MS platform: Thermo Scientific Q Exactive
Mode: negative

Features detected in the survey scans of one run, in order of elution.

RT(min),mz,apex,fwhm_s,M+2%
3.11,96.985,4.8e4,35,-
3.11,120.057,4.3e4,14,-
3.11,232.979,3.9e4,29,-
3.12,130.060,1.5e5,33,-
3.12,136.052,4.5e4,31,-
3.13,209.949,8.9e4,13,-
3.14,114.020,6.5e4,51,-
3.14,99.047,5.8e4,26,-
3.14,278.001,5.5e4,19,-
3.14,74.024,4.5e4,33,-
3.15,157.998,2.8e5,3,-
3.15,167.065,2.3e5,38,-
3.15,136.877,1.5e5,25,-
3.15,95.010,7.7e4,7,-
3.15,215.010,3.9e4,46,-
3.16,126.905,3.8e5,3,-
3.16,102.064,3.9e4,83,-
3.17,157.997,3.5e5,11,-
3.17,149.055,7.2e4,45,-
3.17,88.040,4.5e4,44,-
3.18,138.875,1.1e5,4,-
3.21,127.015,6.6e4,47,-
3.24,138.875,1.2e5,7,-
3.25,95.010,7.3e4,5,-
3.26,190.087,2.2e5,17,-
3.26,122.025,5.3e4,22,-
3.27,108.996,2.6e5,27,-
3.29,241.073,1.7e5,28,-
3.29,157.053,1.5e5,10,-
3.29,91.030,6.2e4,5,-
3.29,107.036,5.4e4,8,-
3.29,72.993,5.1e4,51,-
3.29,105.046,4.2e4,50,-
3.30,128.045,4.6e4,5,-
3.30,97.041,4.3e4,11,-
3.30,82.041,4.2e4,32,-
3.31,143.990,1.0e5,5,-
3.32,169.017,6.8e4,27,-
3.32,121.014,5.2e4,34,-
3.33,123.056,4.5e4,35,-
3.33,158.090,4.1e4,9,-
3.34,163.040,3.3e5,28,18
3.34,195.089,4.4e4,40,-
3.35,94.951,7.4e4,12,-
3.35,188.017,4.6e4,22,-
3.36,96.977,1.9e5,57,-
3.36,72.009,6.5e4,84,-
3.36,176.984,5.5e4,27,-
3.37,143.990,1.7e5,12,-
3.37,130.019,3.9e4,24,-
3.39,95.010,6.7e4,14,-
3.39,303.233,6.0e4,18,-
3.39,128.045,3.9e4,8,-
3.40,188.035,1.9e5,30,-
3.40,157.053,1.8e5,10,-
3.40,132.045,1.3e5,54,-
3.41,120.045,7.5e4,24,-
3.41,218.082,7.1e4,22,-
3.41,147.012,5.9e4,18,-
3.42,361.065,9.0e4,16,-
3.42,447.134,5.0e4,17,-
3.43,156.046,1.1e5,29,-
3.43,215.083,8.3e4,18,-
3.43,146.052,5.5e4,17,-
3.43,131.038,3.9e4,15,-
3.44,248.997,5.7e4,15,-
3.46,144.101,1.7e5,12,-
3.46,159.129,1.0e5,25,-
3.46,169.077,1.0e5,19,-
3.47,159.058,2.6e5,26,-
3.48,164.035,3.1e5,21,-
3.48,176.072,2.5e5,26,-
3.48,257.240,9.6e4,4,-
3.48,234.981,5.1e4,121,-
3.48,225.140,4.1e4,19,-
3.49,311.296,1.0e5,24,-
3.49,200.046,7.4e4,38,-
3.49,169.041,7.2e4,24,-
3.49,442.333,6.2e4,12,-
3.49,188.951,4.3e4,19,-
3.51,311.912,6.7e4,34,-
3.51,221.082,4.3e4,18,-
3.52,146.061,1.1e5,18,-
3.52,414.301,6.9e4,12,-
3.53,279.233,4.0e5,20,-
3.53,285.271,1.4e5,18,-
3.53,283.417,7.3e4,14,-
3.53,388.878,4.1e4,37,-
3.54,312.908,2.2e5,34,48
3.54,393.278,7.5e4,12,-
3.54,211.036,7.2e4,16,-
3.54,70.946,6.1e4,13,-
3.54,257.925,5.7e4,36,-
3.54,297.280,5.2e4,17,-
3.54,259.921,4.4e4,21,-
3.55,267.233,2.0e5,23,-
3.55,143.991,1.4e5,11,-
3.55,283.113,7.4e4,15,-
3.55,314.130,6.8e4,19,-
3.55,365.246,5.9e4,12,-
3.55,225.026,4.4e4,20,-
3.56,264.008,1.6e5,16,-
3.56,128.999,6.7e4,18,-
3.56,300.968,4.7e4,32,-
3.56,190.051,3.9e4,17,-
3.58,158.125,4.5e5,3,-
3.58,257.240,1.5e5,6,-
3.59,95.025,4.5e5,36,-
3.59,181.018,1.3e5,35,-
3.59,315.254,8.5e4,21,-
3.59,72.943,5.9e4,13,-
3.60,258.921,2.0e5,37,-
3.60,276.978,6.7e4,17,-
3.60,137.987,6.1e4,23,-
3.60,146.052,3.9e4,8,-
3.62,157.997,3.4e5,3,-
3.62,255.362,1.3e5,9,-
3.62,332.916,1.2e5,20,-
3.62,92.051,1.0e5,18,-
3.63,293.176,4.3e5,32,-
3.63,329.153,6.2e4,11,-
3.64,249.052,2.8e5,30,-
3.65,94.005,1.8e5,138,-
3.65,257.240,1.8e5,9,-
3.65,255.102,1.5e5,5,-
3.66,397.332,4.4e4,31,-
3.66,90.035,4.3e4,21,-
3.68,143.991,6.0e4,6,-
3.68,144.101,5.7e4,11,-
3.71,255.102,1.3e5,4,-
3.71,118.005,4.7e4,81,-
3.71,181.941,3.9e4,19,-
3.73,183.066,1.0e5,30,-
3.74,158.125,2.7e5,7,-
3.74,94.951,5.0e4,6,-
3.76,95.010,5.5e4,8,-
3.76,250.055,4.0e4,30,-
3.77,158.125,2.4e5,3,-
3.78,294.179,8.0e4,23,-
3.79,157.998,2.5e5,7,-
3.79,255.103,1.1e5,11,-
3.79,236.105,7.2e4,22,-
3.79,94.951,6.0e4,33,-
3.81,102.028,4.3e4,29,-
3.83,181.077,7.1e4,16,-
3.83,406.167,4.4e4,15,-
3.84,277.181,4.0e4,26,-
3.85,158.124,2.4e5,6,-
3.86,182.988,3.9e4,57,-
3.87,357.938,4.8e4,14,-
3.88,113.055,2.1e5,118,-
3.88,81.046,2.0e5,51,-
3.88,165.041,1.5e5,19,-
3.88,107.050,1.2e5,25,-
3.88,339.327,6.1e4,18,-
3.88,339.927,5.6e4,20,-
3.89,223.028,1.1e5,19,-
3.89,369.301,4.7e4,19,-
3.90,396.348,2.0e5,19,-
3.90,239.060,1.2e5,33,-
3.90,158.956,6.8e4,38,-
3.90,683.584,5.8e4,28,-
3.90,459.327,4.1e4,40,-
3.90,155.027,3.9e4,42,-
3.91,179.035,2.4e5,26,-
3.91,136.016,4.0e4,23,-
3.92,115.007,1.2e5,50,-
3.92,136.048,8.6e4,20,-
3.93,119.947,4.2e5,67,-
3.93,248.973,2.1e5,67,-
3.93,141.011,9.1e4,33,-
3.93,391.289,8.1e4,15,-
3.93,381.374,5.5e4,16,-
3.93,313.079,4.9e4,18,-
3.93,309.280,4.5e4,17,-
3.94,330.919,2.6e5,36,-
3.94,225.186,1.5e5,23,-
3.94,121.944,1.5e5,68,-
3.94,186.104,1.5e5,63,-
3.94,239.202,1.1e5,33,-
3.94,205.160,1.1e5,23,-
3.94,367.358,1.1e5,18,-
3.94,191.108,9.7e4,45,-
3.94,276.932,9.1e4,37,-
3.94,105.979,8.3e4,16,-
3.94,329.923,6.2e4,14,-
3.94,341.270,5.5e4,13,-
3.94,80.965,5.5e4,32,-
3.94,328.109,5.3e4,10,-
3.94,287.612,5.2e4,13,-
3.94,487.328,4.7e4,12,-
3.94,214.189,4.4e4,12,-
3.94,149.009,4.0e4,17,-
3.94,87.003,3.9e4,20,-
3.94,225.062,3.9e4,39,-
3.95,134.025,1.2e5,36,-
3.95,257.240,9.4e4,10,-
3.96,158.125,1.9e5,10,-
3.96,213.015,8.2e4,22,-
3.96,395.389,4.3e4,33,-
